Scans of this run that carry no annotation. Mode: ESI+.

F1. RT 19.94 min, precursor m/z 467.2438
ABUNDANT [> 20 %]:
95.0910, 109.0180, 121.1120, 233.1280, 261.0790, 411.4131, 431.4020
LESS ABUNDANT [5–20 %]:
67.0060, 83.0770, 85.0981, 111.1050, 403.3071, 413.2700, 449.5510

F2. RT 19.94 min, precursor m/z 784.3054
ABUNDANT [> 20 %]:
71.0400, 81.0591, 83.0350, 95.0551, 97.1111, 109.1241, 123.1531, 184.0311, 267.3141, 328.3051, 518.0391
LESS ABUNDANT [5–20 %]:
137.1600, 266.3010, 284.2770

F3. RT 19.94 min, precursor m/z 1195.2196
ABUNDANT [> 20 %]:
126.0880, 196.1550, 197.1411
LESS ABUNDANT [5–20 %]:
112.1280, 140.1541, 141.1110, 213.1780, 214.1471, 256.9940, 717.3390, 718.2151
LOW ABUNDANCE [≤ 5 %]:
179.0400, 645.1030

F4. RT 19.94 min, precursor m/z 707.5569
ABUNDANT [> 20 %]:
340.4030, 707.5590
LESS ABUNDANT [5–20 %]:
283.1670, 340.0201
LOW ABUNDANCE [≤ 5 %]:
184.0140, 366.3240, 395.2840

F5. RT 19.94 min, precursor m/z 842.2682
ABUNDANT [> 20 %]:
184.0380, 291.2300, 670.0601, 684.2571
LESS ABUNDANT [5–20 %]:
124.9820, 166.0360, 286.2280, 321.1900, 441.4550, 570.0701, 643.8120, 644.1630, 824.0570, 824.4140

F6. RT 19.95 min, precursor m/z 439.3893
ABUNDANT [> 20 %]:
88.0390, 142.0590, 379.3250
LESS ABUNDANT [5–20 %]:
56.9421, 81.0720, 327.2430, 383.0970, 383.4301
LOW ABUNDANCE [≤ 5 %]:
315.1261, 423.1790

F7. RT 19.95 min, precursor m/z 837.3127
ABUNDANT [> 20 %]:
80.9990, 83.0620, 94.9890, 109.1131, 111.1030, 126.0531, 146.9071, 184.1020, 239.1390, 245.2490, 263.2521, 280.3130, 306.2780, 489.9760

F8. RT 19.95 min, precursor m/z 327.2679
ABUNDANT [> 20 %]:
56.9851, 99.0031, 232.9991, 309.3260
LESS ABUNDANT [5–20 %]:
67.0071, 71.0021, 83.0620, 85.1010, 95.0341, 152.9880, 174.9680, 215.1260, 271.1561, 284.2010

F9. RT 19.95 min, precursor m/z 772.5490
ABUNDANT [> 20 %]:
97.0340, 184.0161, 268.2961, 294.2870, 490.0990, 534.0470
LESS ABUNDANT [5–20 %]:
69.0041, 70.9651, 73.9610, 83.0610, 111.0881, 221.1250, 238.9830, 299.0100

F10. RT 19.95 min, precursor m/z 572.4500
ABUNDANT [> 20 %]:
74.0291, 369.4190, 370.3880, 371.3870, 372.3920, 383.3701, 411.3900, 443.3061, 499.3890
LESS ABUNDANT [5–20 %]:
123.1100, 124.0850, 314.3290, 355.2520, 387.1390

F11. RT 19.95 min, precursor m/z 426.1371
ABUNDANT [> 20 %]:
123.1590, 131.0410, 202.0540, 229.0460, 270.9211, 311.3030, 326.3380, 368.4240, 370.2150
LESS ABUNDANT [5–20 %]:
81.0120, 85.0760, 184.0810, 349.1970, 355.7090

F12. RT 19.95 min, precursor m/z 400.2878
ABUNDANT [> 20 %]:
57.0180, 71.0181, 87.0650, 88.0731, 105.0610, 267.1640, 314.3530
LESS ABUNDANT [5–20 %]:
85.0710, 101.0630, 111.0260, 129.0710, 198.9520, 249.1810, 277.1161

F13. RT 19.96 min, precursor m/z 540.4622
ABUNDANT [> 20 %]:
123.1210, 340.4150, 368.3441
LESS ABUNDANT [5–20 %]:
283.2430

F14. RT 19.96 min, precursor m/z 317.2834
ABUNDANT [> 20 %]:
56.9250, 71.0081, 81.0281, 95.0870, 107.0300, 111.0860, 121.1151, 133.0060, 135.0491, 145.0660, 217.0001, 257.1080, 261.1220, 299.2670

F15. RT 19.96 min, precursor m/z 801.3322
ABUNDANT [> 20 %]:
80.9991, 83.0420, 95.0530, 97.1100, 109.1350, 123.1220, 183.9910, 280.2740, 281.2810, 306.2701, 324.2720, 328.2940, 329.2851, 785.4410

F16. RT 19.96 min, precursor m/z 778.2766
ABUNDANT [> 20 %]:
114.0780, 142.0880, 184.1000, 490.0591
LESS ABUNDANT [5–20 %]:
74.0290, 78.9850, 95.1070, 99.0460, 124.0980, 130.0460, 428.8091, 470.8160, 512.8950, 744.4521

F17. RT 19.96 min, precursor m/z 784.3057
ABUNDANT [> 20 %]:
71.0171, 81.0790, 83.0500, 85.0850, 95.0771, 97.0480, 109.0850, 123.1320, 184.0920, 267.1611, 328.3100, 329.2830
LESS ABUNDANT [5–20 %]:
184.9951, 518.3200

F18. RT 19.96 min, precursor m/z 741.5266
ABUNDANT [> 20 %]:
368.3530
LESS ABUNDANT [5–20 %]:
123.1310, 311.3730

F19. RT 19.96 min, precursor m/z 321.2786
ABUNDANT [> 20 %]:
56.9551, 69.0610, 81.0011, 83.0861, 95.0161, 97.0530, 99.0100, 111.1311, 121.0660, 123.0110, 135.0030, 149.0301, 265.1750, 303.1641

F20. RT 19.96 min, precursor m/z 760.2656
ABUNDANT [> 20 %]:
184.0141, 239.2450, 282.3441, 287.2530
LESS ABUNDANT [5–20 %]:
80.8921, 83.0440, 95.0470, 142.0730, 155.1051, 184.8810, 286.2390, 299.1180, 300.0410, 743.3220

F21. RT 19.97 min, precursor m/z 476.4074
ABUNDANT [> 20 %]:
149.0311, 167.0110, 221.1171, 225.1241, 239.0201, 295.1021, 299.0690, 369.1291, 381.2661
LESS ABUNDANT [5–20 %]:
117.0800, 199.1340, 226.9900, 313.0911, 347.1520

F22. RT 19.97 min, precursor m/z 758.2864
ABUNDANT [> 20 %]:
184.0531, 475.9640
LESS ABUNDANT [5–20 %]:
298.9800, 359.0331, 415.0140, 519.9771
LOW ABUNDANCE [≤ 5 %]:
86.0981, 166.9721

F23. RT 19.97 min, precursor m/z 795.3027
ABUNDANT [> 20 %]:
80.9490, 114.1160, 142.0691, 184.0470, 489.8921
LESS ABUNDANT [5–20 %]:
95.0850, 98.9600, 124.1250, 130.1290, 169.1130, 521.3280, 533.7620, 590.0590, 612.5800

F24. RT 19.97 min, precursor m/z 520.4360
ABUNDANT [> 20 %]:
104.1320, 184.0060
LESS ABUNDANT [5–20 %]:
86.1060, 502.3670
LOW ABUNDANCE [≤ 5 %]:
383.3210

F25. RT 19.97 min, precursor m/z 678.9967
ABUNDANT [> 20 %]:
182.1600, 183.0920, 401.8421, 428.6970, 429.0860, 470.8011, 485.8750, 512.9200, 527.9680, 555.0250, 586.7900
LESS ABUNDANT [5–20 %]:
184.1330, 403.0210, 469.7061

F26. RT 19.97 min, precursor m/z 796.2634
ABUNDANT [> 20 %]:
142.0631, 184.0840, 443.3271, 613.5050
LESS ABUNDANT [5–20 %]:
80.9990, 86.1171, 114.1540, 143.1111, 227.1411, 387.1390, 499.4791, 612.6020, 737.4240, 778.0441

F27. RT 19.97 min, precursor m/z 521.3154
ABUNDANT [> 20 %]:
184.0891, 185.0430, 463.3590, 505.3990
LESS ABUNDANT [5–20 %]:
105.0441, 365.2120, 381.2661, 403.2991, 467.2111
LOW ABUNDANCE [≤ 5 %]:
86.0470

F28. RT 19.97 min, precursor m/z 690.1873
ABUNDANT [> 20 %]:
66.9820, 81.0181, 109.0790, 194.1770, 212.1900
LESS ABUNDANT [5–20 %]:
69.0131, 83.1131, 97.9920, 100.1350, 151.0480, 166.0800, 168.1850, 184.0680, 230.1541

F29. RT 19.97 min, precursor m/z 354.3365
ABUNDANT [> 20 %]:
56.9660, 58.9580, 86.9531, 88.0591, 298.1681
LESS ABUNDANT [5–20 %]:
68.9131, 71.0880, 81.0641, 83.0940, 95.1060, 103.0550, 111.0970, 122.9530, 283.1291

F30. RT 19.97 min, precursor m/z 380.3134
ABUNDANT [> 20 %]:
380.3080
LESS ABUNDANT [5–20 %]:
56.9860, 71.0690, 81.0230, 88.9240, 123.0831, 184.1331, 195.1711, 201.9871, 251.0351
LOW ABUNDANCE [≤ 5 %]:
88.1090, 111.0741, 142.9430, 250.2220

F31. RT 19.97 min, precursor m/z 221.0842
ABUNDANT [> 20 %]:
149.0721
LESS ABUNDANT [5–20 %]:
73.0370, 74.9500, 91.0950, 92.9680, 121.0751, 176.9990
LOW ABUNDANCE [≤ 5 %]:
44.9340, 57.0170, 209.1050

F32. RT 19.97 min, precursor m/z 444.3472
ABUNDANT [> 20 %]:
185.1521, 203.1230, 388.1901
LESS ABUNDANT [5–20 %]:
56.9571, 71.0100, 139.0500, 331.1620, 332.1950, 387.2660
LOW ABUNDANCE [≤ 5 %]:
121.1301

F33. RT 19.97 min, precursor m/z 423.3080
ABUNDANT [> 20 %]:
88.9410, 99.0320, 368.2540
LESS ABUNDANT [5–20 %]:
57.0500, 80.9501, 82.9720, 85.0090, 97.0290, 111.1400, 132.9441, 150.1321, 269.2891, 300.2250, 406.4220

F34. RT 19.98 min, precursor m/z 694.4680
ABUNDANT [> 20 %]:
119.1330, 133.1351
LESS ABUNDANT [5–20 %]:
128.9851, 184.0350, 677.4000
LOW ABUNDANCE [≤ 5 %]:
369.3930

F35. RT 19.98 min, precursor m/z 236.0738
ABUNDANT [> 20 %]:
57.0631, 141.0410, 180.0670, 219.0660
LESS ABUNDANT [5–20 %]:
55.9180, 57.9970, 58.9830, 77.0210, 102.0871, 105.1140, 179.0270, 218.1270
LOW ABUNDANCE [≤ 5 %]:
133.0261, 134.8840

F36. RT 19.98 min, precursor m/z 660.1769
ABUNDANT [> 20 %]:
83.0561, 490.0500, 534.0220
LESS ABUNDANT [5–20 %]:
69.0711, 74.0200, 97.0960, 156.1741, 182.0341, 200.1110, 616.1531

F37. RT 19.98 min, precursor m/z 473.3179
ABUNDANT [> 20 %]:
361.1551, 417.2760
LESS ABUNDANT [5–20 %]:
305.0651

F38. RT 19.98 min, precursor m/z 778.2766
ABUNDANT [> 20 %]:
81.0021, 82.0280, 86.0820, 125.1210, 130.1160, 141.9651, 143.0340, 184.0180, 413.3540, 490.0330, 521.3780, 533.9590, 744.4581
LESS ABUNDANT [5–20 %]:
491.0190

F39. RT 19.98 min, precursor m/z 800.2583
ABUNDANT [> 20 %]:
81.0261, 95.0841, 97.1270, 184.0670, 219.1480, 267.1950, 328.2101, 517.8930, 642.1641, 643.1221, 784.2590
LESS ABUNDANT [5–20 %]:
68.9620, 83.0361, 137.0690

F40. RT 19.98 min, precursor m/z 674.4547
ABUNDANT [> 20 %]:
100.0381, 156.0820, 170.0870, 184.0890, 200.1620, 489.9950
LESS ABUNDANT [5–20 %]:
73.9070, 81.1070, 83.0860, 97.0750, 142.1540, 196.2260, 534.0780, 656.5171

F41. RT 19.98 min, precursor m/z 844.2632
ABUNDANT [> 20 %]:
658.0040, 658.4240
LESS ABUNDANT [5–20 %]:
83.0060, 97.0990, 183.9730, 359.8191, 569.9970, 590.0610, 600.0610, 661.3391
LOW ABUNDANCE [≤ 5 %]:
224.1611, 785.6360

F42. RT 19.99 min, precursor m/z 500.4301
ABUNDANT [> 20 %]:
444.3200
LESS ABUNDANT [5–20 %]:
387.3850, 388.3600, 443.4510

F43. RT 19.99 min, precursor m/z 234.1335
ABUNDANT [> 20 %]:
44.9080, 111.0420, 154.9850, 173.0690, 217.1151
LESS ABUNDANT [5–20 %]:
54.9730, 57.0010, 71.0160, 82.9920, 88.9981, 129.1700, 152.1470, 199.0320
LOW ABUNDANCE [≤ 5 %]:
218.0280

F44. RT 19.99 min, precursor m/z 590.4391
ABUNDANT [> 20 %]:
166.0610, 479.2860, 535.3230
LESS ABUNDANT [5–20 %]:
84.0610, 104.1280, 167.0201, 184.1520, 306.2000, 307.1281, 369.4290, 395.4320, 423.2660, 491.5121, 573.6370

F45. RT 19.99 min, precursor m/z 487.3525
ABUNDANT [> 20 %]:
157.0520, 346.2720, 431.2570
LESS ABUNDANT [5–20 %]:
68.9670, 81.0390, 96.9971, 109.1490, 111.0670, 164.9910, 203.1040, 315.2820, 375.3170, 469.3080, 470.2090

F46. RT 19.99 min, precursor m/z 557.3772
ABUNDANT [> 20 %]:
295.1650, 427.2380, 445.2990, 483.2751, 501.3850
LESS ABUNDANT [5–20 %]:
133.0610, 294.8400, 389.1230, 539.2930, 539.6100
LOW ABUNDANCE [≤ 5 %]:
123.1400, 344.9730, 513.7130

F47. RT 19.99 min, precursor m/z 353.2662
ABUNDANT [> 20 %]:
56.9341, 353.2661
LESS ABUNDANT [5–20 %]:
68.9930, 70.9870, 83.1060, 85.0051, 95.0311, 97.1050, 98.9910, 111.1301, 123.0671, 241.1550, 297.1650, 335.3141

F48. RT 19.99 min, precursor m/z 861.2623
ABUNDANT [> 20 %]:
94.9550, 111.0161, 142.1370, 283.7420, 284.1911, 309.1850, 310.9901, 394.2090, 427.3210, 437.4480, 521.9601, 522.3570, 621.8380, 684.2980

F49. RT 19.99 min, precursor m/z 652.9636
ABUNDANT [> 20 %]:
442.7621, 511.8420, 526.8550, 553.9901, 581.2760, 585.9880, 637.3090
LESS ABUNDANT [5–20 %]:
357.7451, 385.4680, 385.8010, 400.9451, 427.8260, 470.0011, 525.3050

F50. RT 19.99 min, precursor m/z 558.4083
ABUNDANT [> 20 %]:
59.9610, 443.3011, 499.2850, 502.3751
LESS ABUNDANT [5–20 %]:
295.1530, 445.2000, 446.3541
LOW ABUNDANCE [≤ 5 %]:
285.3491, 499.7680, 501.2580, 523.3791, 540.3660

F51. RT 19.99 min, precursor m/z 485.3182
ABUNDANT [> 20 %]:
373.2550, 429.2490
LESS ABUNDANT [5–20 %]:
102.0370, 133.1030, 184.1190, 202.0271, 285.1391, 385.3410
LOW ABUNDANCE [≤ 5 %]:
317.2070, 432.3340

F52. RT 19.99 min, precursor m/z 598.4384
ABUNDANT [> 20 %]:
100.1251, 443.2701, 499.3411
LESS ABUNDANT [5–20 %]:
83.0871, 300.9410
LOW ABUNDANCE [≤ 5 %]:
184.1300, 298.9550, 545.4921

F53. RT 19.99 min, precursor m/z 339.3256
ABUNDANT [> 20 %]:
177.1451, 233.1510, 283.1610
LESS ABUNDANT [5–20 %]:
56.9831, 69.0930, 83.0670, 133.0870, 135.1131, 227.1030
LOW ABUNDANCE [≤ 5 %]:
70.9591, 81.0831, 95.0711, 121.0181

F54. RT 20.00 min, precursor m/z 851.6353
ABUNDANT [> 20 %]:
368.4540, 651.5540
LESS ABUNDANT [5–20 %]:
123.1170, 184.1390, 202.1100, 284.1620, 402.1000, 521.3440
LOW ABUNDANCE [≤ 5 %]:
311.1150

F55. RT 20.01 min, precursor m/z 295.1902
ABUNDANT [> 20 %]:
73.0041, 91.0250, 225.0141
LESS ABUNDANT [5–20 %]:
56.9250, 227.0831
LOW ABUNDANCE [≤ 5 %]:
221.1690

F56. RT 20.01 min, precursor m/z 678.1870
ABUNDANT [> 20 %]:
119.0250, 182.1290, 184.0040, 385.7031, 511.9050, 553.9000
LESS ABUNDANT [5–20 %]:
112.0821, 133.1460, 357.8390, 426.8591, 428.1420, 442.8000, 470.0030, 526.9430

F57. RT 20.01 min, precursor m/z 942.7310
ABUNDANT [> 20 %]:
443.3741, 444.1911, 499.4311
LESS ABUNDANT [5–20 %]:
312.9221, 429.0911, 442.6820, 499.0410, 521.0541, 522.4460, 523.3360, 524.2260, 526.9771, 613.4230, 679.1980

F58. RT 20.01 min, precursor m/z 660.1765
ABUNDANT [> 20 %]:
83.1010, 410.8401, 452.9460, 467.7430, 481.8451, 491.0131, 494.9090, 509.8770, 536.9771, 618.9310
LESS ABUNDANT [5–20 %]:
489.7631, 523.8270, 535.1720, 577.0140

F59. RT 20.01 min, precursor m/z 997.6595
ABUNDANT [> 20 %]:
443.2650, 444.3050, 445.3061, 499.2970, 500.3051, 501.3430
LESS ABUNDANT [5–20 %]:
303.9441, 330.9471, 443.7260, 483.3250, 498.9211, 500.8051, 521.3360, 829.2180

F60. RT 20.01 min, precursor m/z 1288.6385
ABUNDANT [> 20 %]:
387.2501, 443.1581, 499.4201, 739.6981
LESS ABUNDANT [5–20 %]:
259.1230, 282.1260, 442.8260, 558.2550, 562.8890, 608.4580, 619.2930, 647.5850, 875.8431, 934.6500

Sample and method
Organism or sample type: Homo sapiens
Instrument: Orbitrap Eclipse
This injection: material: plasma (NIST SRM 1950 reference material); method: MS/MS in quadrupole linear ion trap
Data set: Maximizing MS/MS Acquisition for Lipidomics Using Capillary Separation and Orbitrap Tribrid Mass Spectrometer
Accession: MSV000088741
